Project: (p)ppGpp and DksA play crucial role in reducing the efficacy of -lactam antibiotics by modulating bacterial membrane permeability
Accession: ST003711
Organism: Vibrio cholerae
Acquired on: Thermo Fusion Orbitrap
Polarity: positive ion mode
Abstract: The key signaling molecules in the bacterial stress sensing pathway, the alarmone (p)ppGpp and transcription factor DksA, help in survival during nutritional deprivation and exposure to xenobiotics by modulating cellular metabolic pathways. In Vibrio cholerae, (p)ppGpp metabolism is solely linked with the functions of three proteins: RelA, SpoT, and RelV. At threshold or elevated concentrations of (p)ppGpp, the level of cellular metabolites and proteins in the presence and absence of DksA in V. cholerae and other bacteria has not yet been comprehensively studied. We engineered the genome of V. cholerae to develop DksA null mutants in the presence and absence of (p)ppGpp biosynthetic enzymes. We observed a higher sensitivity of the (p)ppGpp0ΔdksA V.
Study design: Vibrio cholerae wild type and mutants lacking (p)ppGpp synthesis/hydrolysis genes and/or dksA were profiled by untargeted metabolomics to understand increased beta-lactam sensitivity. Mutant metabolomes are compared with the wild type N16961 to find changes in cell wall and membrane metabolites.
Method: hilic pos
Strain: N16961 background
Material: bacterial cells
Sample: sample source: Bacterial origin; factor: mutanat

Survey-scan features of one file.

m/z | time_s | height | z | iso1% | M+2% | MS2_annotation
530.9816 | 446 | 4.2e5 | 1 | 12 | - |
612.9846 | 446 | 2.5e5 | - | - | - |
376.9420 | 446 | 1.8e5 | - | - | - |
458.9450 | 446 | 1.6e5 | - | - | - |
554.9428 | 446 | 1.4e5 | - | - | - |
694.9879 | 446 | 1.4e5 | - | - | - |
546.9557 | 446 | 1.4e5 | - | - | - |
636.9457 | 446 | 1.3e5 | - | - | - |
587.9572 | 446 | 1.3e5 | - | - | - |
534.9751 | 446 | 1.3e5 | - | - | - |
616.9780 | 446 | 1.1e5 | - | - | - |
718.9488 | 446 | 1.1e5 | - | - | - |
710.9619 | 446 | 9.7e4 | - | - | - |
669.9603 | 446 | 9.2e4 | - | - | - |
776.9910 | 446 | 9.2e4 | - | - | - |
751.9629 | 446 | 9.2e4 | - | - | - |
628.9589 | 446 | 9.1e4 | - | - | - |
800.9523 | 446 | 7.6e4 | - | - | - |
681.9406 | 446 | 7.5e4 | - | - | - |
352.9599 | 446 | 6.9e4 | - | - | - |
734.9229 | 446 | 6.6e4 | - | - | - |
434.9631 | 446 | 5.9e4 | - | - | - |
693.9214 | 446 | 5.4e4 | - | - | - |
706.9332 | 446 | 5.2e4 | - | - | - |
467.1021 | 446 | 4.9e4 | - | - | - |
284.9725 | 447 | 1.9e6 | 1 | 7 | 7 |
202.9693 | 447 | 7.9e5 | 1 | 5 | - |
242.9618 | 447 | 3.3e5 | - | - | - |
308.9336 | 447 | 3.2e5 | - | - | - |
390.9367 | 447 | 1.8e5 | - | - | - |
270.9567 | 447 | 1.6e5 | - | - | - |
472.9397 | 447 | 1.3e5 | - | - | - |
382.9494 | 447 | 6.2e4 | - | - | - |
72.0810 | 449 | 7.2e5 | - | - | - |
144.9276 | 449 | 5.1e5 | - | - | - |
89.1075 | 449 | 4.8e5 | - | - | - |
234.9178 | 449 | 2.8e5 | - | - | - |
168.9460 | 449 | 1.8e5 | - | - | - |
274.9103 | 449 | 1.6e5 | - | - | - |
266.9231 | 449 | 1.2e5 | - | - | - |
318.9002 | 449 | 8.7e4 | - | - | - |
300.9463 | 449 | 8.0e4 | - | - | - |
292.8764 | 449 | 7.0e4 | - | - | - |
340.8821 | 449 | 6.1e4 | - | - | - |
226.9046 | 449 | 5.9e4 | - | - | - |
332.8949 | 449 | 5.7e4 | - | - | - |
348.9262 | 449 | 5.3e4 | - | - | - |
250.8917 | 451 | 1.1e5 | - | - | - |
218.9433 | 451 | 7.9e4 | - | - | - |
78.9558 | 451 | 7.0e4 | - | - | - |
184.9200 | 451 | 6.7e4 | - | - | - |
290.8843 | 451 | 5.2e4 | - | - | - |
136.9402 | 454 | 7.9e4 | - | - | - |
174.1601 | 456 | 5.5e4 | 1 | 12 | - | C8H20N3O+
160.9014 | 458 | 1.6e5 | - | - | - |
393.2861 | 460 | 7.8e4 | - | - | - |
278.2690 | 504 | 2.6e5 | - | - | - |
122.0813 | 509 | 5.0e4 | - | - | - |
147.1129 | 511 | 8.4e4 | 1 | 7 | - |
292.2846 | 518 | 2.3e5 | - | - | - | C16H38NO3+
175.1190 | 518 | 5.4e4 | - | - | - | C6H15N4O2+
261.2426 | 525 | 6.3e5 | 1 | 17 | - | C15H33O3+
275.2583 | 527 | 1.4e6 | 1 | 18 | - | C16H35O3+
193.1434 | 529 | 1.1e5 | - | - | - | C9H21O4+
251.1853 | 529 | 8.1e4 | - | - | - | C12H27O5+
279.0933 | 529 | 5.6e4 | - | - | - |
279.1591 | 568 | 7.7e4 | - | - | - | C16H23O4+
188.1757 | 571 | 9.5e4 | - | - | - | C9H22N3O+
276.2539 | 582 | 4.9e4 | - | - | - |
72.0809 | 586 | 2.0e5 | - | - | - |
181.0285 | 635 | 4.9e4 | - | - | - |
176.8753 | 671 | 1.4e5 | - | - | - |
94.9297 | 672 | 4.7e4 | - | - | - |
160.9014 | 679 | 6.1e4 | - | - | - |
160.9014 | 743 | 6.1e4 | - | - | - |
140.0020 | 839 | 8.8e4 | - | - | - |
122.0813 | 907 | 5.3e4 | - | - | - |
200.0230 | 985 | 6.7e4 | - | - | - |
158.0125 | 1017 | 5.1e4 | - | - | - |
419.3157 | 1040 | 1.2e5 | - | - | - | C26H43O4+
287.2217 | 1057 | 6.3e4 | - | - | - |
445.1202 | 1096 | 1.1e5 | - | - | - |
462.1469 | 1098 | 1.2e6 | 1 | 29 | 20 |
139.1118 | 1098 | 9.7e4 | - | - | - | Isophorone, C9H14O [M+H]+
199.1693 | 1104 | 5.7e4 | - | - | - |
304.2483 | 1111 | 8.9e4 | - | - | - | C16H30O4 [M+NH4]+
122.0813 | 1125 | 7.4e4 | - | - | - |
163.1329 | 1135 | 6.8e4 | - | - | - |
276.1959 | 1173 | 7.9e4 | 1 | 18 | - |
658.5101 | 1175 | 8.0e4 | 1 | 31 | - |
484.2542 | 1175 | 6.2e4 | 1 | 24 | - |
702.5362 | 1175 | 5.3e4 | 1 | 41 | - |
644.4944 | 1175 | 4.7e4 | 1 | 40 | - |
482.4052 | 1176 | 1.5e5 | 1 | 25 | - | C25H56NO7+
526.4315 | 1176 | 1.4e5 | 1 | 29 | - |
570.4577 | 1176 | 1.2e5 | 1 | 34 | - | C29H64NO9+
614.4839 | 1176 | 9.9e4 | 1 | 36 | - |
512.4159 | 1176 | 8.8e4 | 1 | 27 | - | C26H58NO8+
556.4421 | 1176 | 8.2e4 | 1 | 29 | - |
468.3896 | 1176 | 7.5e4 | 1 | 30 | - |
496.4209 | 1176 | 7.2e4 | 1 | 34 | - |
343.2956 | 1176 | 6.7e4 | 1 | 28 | - | C19H39N2O3+
584.4734 | 1176 | 6.6e4 | 1 | 27 | - |
540.4471 | 1176 | 6.4e4 | 1 | 30 | - | C28H62NO8+
600.4683 | 1176 | 6.4e4 | 1 | 35 | - |
424.3634 | 1176 | 5.8e4 | - | - | - |
279.1591 | 1178 | 3.2e5 | 1 | 16 | - |
149.0234 | 1178 | 1.2e5 | 1 | 7 | - | C8H5O3+
438.3790 | 1178 | 1.1e5 | 1 | 22 | - |
317.1150 | 1178 | 8.8e4 | 1 | 16 | - |
394.3529 | 1178 | 5.7e4 | 1 | 20 | - |
452.3947 | 1178 | 5.7e4 | 1 | 24 | - |
293.1748 | 1178 | 5.0e4 | 1 | 18 | - |
432.2382 | 1178 | 4.7e4 | 1 | 27 | - |
297.0583 | 1180 | 3.5e5 | 1 | 10 | 18 |
116.0529 | 1180 | 1.1e5 | - | - | - |
356.3524 | 1180 | 7.4e4 | 1 | 22 | - | C22H46NO2+
338.3418 | 1180 | 7.0e4 | 1 | 21 | - |
391.2844 | 1182 | 1.4e5 | 1 | 21 | - |
371.3157 | 1182 | 1.3e5 | 1 | 26 | - | C22H43O4+
367.2381 | 1182 | 6.4e4 | 1 | 19 | - | C23H30N2O2 [M+H]+
384.3473 | 1182 | 5.3e4 | 1 | 28 | - | C23H46NO3+
174.1601 | 1189 | 9.5e4 | - | - | - | C8H20N3O+
181.1699 | 1192 | 6.5e4 | 1 | 13 | - |
195.1856 | 1196 | 6.7e4 | 1 | 12 | - | C12H23N2+
680.4803 | 1198 | 2.2e5 | 1 | 46 | 12 |
553.3689 | 1198 | 1.7e5 | 1 | 34 | 10 |
663.4538 | 1198 | 9.3e4 | 1 | 45 | 9 | C42H64O4P+
721.5069 | 1198 | 6.6e4 | 1 | 49 | 16 | C44H70N2O4P+
532.4396 | 1199 | 2.7e5 | 1 | 32 | 6 |
160.9014 | 1199 | 5.5e4 | - | - | - |
94.9297 | 1207 | 4.8e4 | - | - | - |
242.2844 | 1217 | 1.3e6 | 1 | 18 | 2 | Tetrabutylammonium, C16H36N [M]+
130.1591 | 1253 | 6.4e4 | 1 | 10 | - |
143.1180 | 1311 | 5.8e4 | 1 | 8 | - | C7H15N2O+
